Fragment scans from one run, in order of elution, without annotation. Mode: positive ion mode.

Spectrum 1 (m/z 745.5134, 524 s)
Product m/z = 195.006 283.022 299.256 467.413 475.230 551.520 552.510 742.606 743.419 745.510
rel_int = 466 196 121 123 121 231 131 121 181 999

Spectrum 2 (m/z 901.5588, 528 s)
Product m/z = 286.995 401.258 565.138 585.277 686.480 733.518 739.510 740.510 817.531 901.560
rel_int = 175 135 103 103 111 99 278 155 133 999

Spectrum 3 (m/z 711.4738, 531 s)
Product m/z = 387.092 439.208 470.250 495.272 497.277 523.477 524.479 537.494 709.485 711.478
rel_int = 123 212 141 139 255 414 180 244 148 999

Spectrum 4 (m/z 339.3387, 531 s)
Product m/z = 198.188 209.191 212.206 254.250 268.269 282.286 303.310 304.312 321.319 322.323
rel_int = 165 146 106 160 111 163 516 201 999 229

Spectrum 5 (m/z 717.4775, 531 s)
Product m/z = 128.047 185.903 195.006 251.113 328.819 523.481 524.475 525.486 655.609 717.479
rel_int = 146 157 999 123 117 517 155 165 109 967

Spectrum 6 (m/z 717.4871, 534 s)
Product m/z = 96.098 195.006 377.993 383.111 523.477 523.487 545.455 546.403 553.399 717.479
rel_int = 47 306 48 52 99 101 64 56 51 999

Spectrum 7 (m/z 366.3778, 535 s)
Product m/z = 95.087 109.104 111.084 142.163 149.135 156.140 331.348 349.350 350.351 366.378
rel_int = 197 187 263 197 190 183 197 705 232 999

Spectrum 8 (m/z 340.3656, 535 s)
Product m/z = 114.093 121.109 125.096 165.171 167.144 205.196 251.243 338.201 338.348 340.363
rel_int = 238 148 179 196 167 150 165 253 457 999

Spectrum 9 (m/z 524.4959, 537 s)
Product m/z = 123.047 256.962 333.960 358.195 383.309 385.255 421.835 520.342 522.313 522.601
rel_int = 256 230 224 219 240 262 230 230 224 999

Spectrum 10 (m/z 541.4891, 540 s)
Product m/z = 137.136 154.126 207.215 243.234 299.261 300.265 483.775 523.478 524.481 539.493
rel_int = 133 115 115 115 999 212 146 196 225 120

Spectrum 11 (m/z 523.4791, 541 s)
Product m/z = 124.124 209.014 211.095 225.227 281.259 506.342 507.385 521.291 521.337 523.478
rel_int = 46 34 35 44 36 33 38 33 34 999

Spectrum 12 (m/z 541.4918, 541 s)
Product m/z = 243.237 244.228 278.040 299.263 339.339 482.205 497.333 523.478 524.491 539.350
rel_int = 134 107 122 999 132 114 112 317 172 180

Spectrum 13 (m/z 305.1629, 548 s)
Product m/z = 123.120 212.242 220.987 245.114 247.133 274.147 275.159 289.167 290.176 305.161
rel_int = 153 135 108 103 118 113 110 153 118 999

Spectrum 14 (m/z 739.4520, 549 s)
Product m/z = 198.977 311.258 326.278 367.118 497.209 551.511 708.985 736.502 737.529 739.460
rel_int = 200 118 113 190 118 138 158 153 116 999

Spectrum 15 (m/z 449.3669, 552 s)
Product m/z = 265.966 301.283 336.236 356.285 357.311 360.331 381.307 405.309 445.129 449.364
rel_int = 61 58 66 82 60 61 74 63 60 999

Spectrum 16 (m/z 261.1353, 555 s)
Product m/z = 151.890 200.869 208.032 219.170 247.114 249.151 259.118 259.150 261.134
rel_int = 51 60 59 67 94 59 60 62 999

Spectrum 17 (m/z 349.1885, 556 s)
Product m/z = 197.984 233.109 347.188 347.362 349.190
rel_int = 103 89 96 85 999

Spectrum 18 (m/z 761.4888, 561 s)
Product m/z = 142.004 233.045 361.262 401.243 404.313 501.244 519.271 520.270 743.524 761.489
rel_int = 68 68 62 62 82 67 200 96 67 999

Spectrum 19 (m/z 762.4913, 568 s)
Product m/z = 219.031 279.056 287.201 387.918 440.217 443.306 519.268 520.285 759.497 762.493
rel_int = 360 515 502 279 273 378 292 316 360 999

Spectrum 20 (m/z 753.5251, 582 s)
Product m/z = 116.118 283.023 495.452 497.283 511.306 548.487 749.442 749.511 751.461 753.518
rel_int = 54 230 112 192 57 58 71 85 109 999

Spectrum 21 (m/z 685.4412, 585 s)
Product m/z = 304.082 345.297 382.375 432.105 513.420 619.522 625.287 664.461 683.591 685.449
rel_int = 53 55 50 49 50 69 50 49 49 999

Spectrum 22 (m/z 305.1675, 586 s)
Product m/z = 141.060 260.137 290.178
rel_int = 784 761 999

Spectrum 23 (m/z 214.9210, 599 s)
Product m/z = 96.929 112.927 127.964 140.920 158.930 170.928 176.942 186.925 198.942 214.921
rel_int = 250 262 248 606 999 552 276 225 242 350

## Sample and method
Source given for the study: Homo sapiens
MS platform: maXis
Preparation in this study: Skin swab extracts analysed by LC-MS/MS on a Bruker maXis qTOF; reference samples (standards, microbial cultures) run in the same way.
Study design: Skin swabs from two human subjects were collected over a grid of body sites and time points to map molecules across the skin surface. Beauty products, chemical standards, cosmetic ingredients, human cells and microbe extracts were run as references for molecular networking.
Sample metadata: medium: BHI
Title: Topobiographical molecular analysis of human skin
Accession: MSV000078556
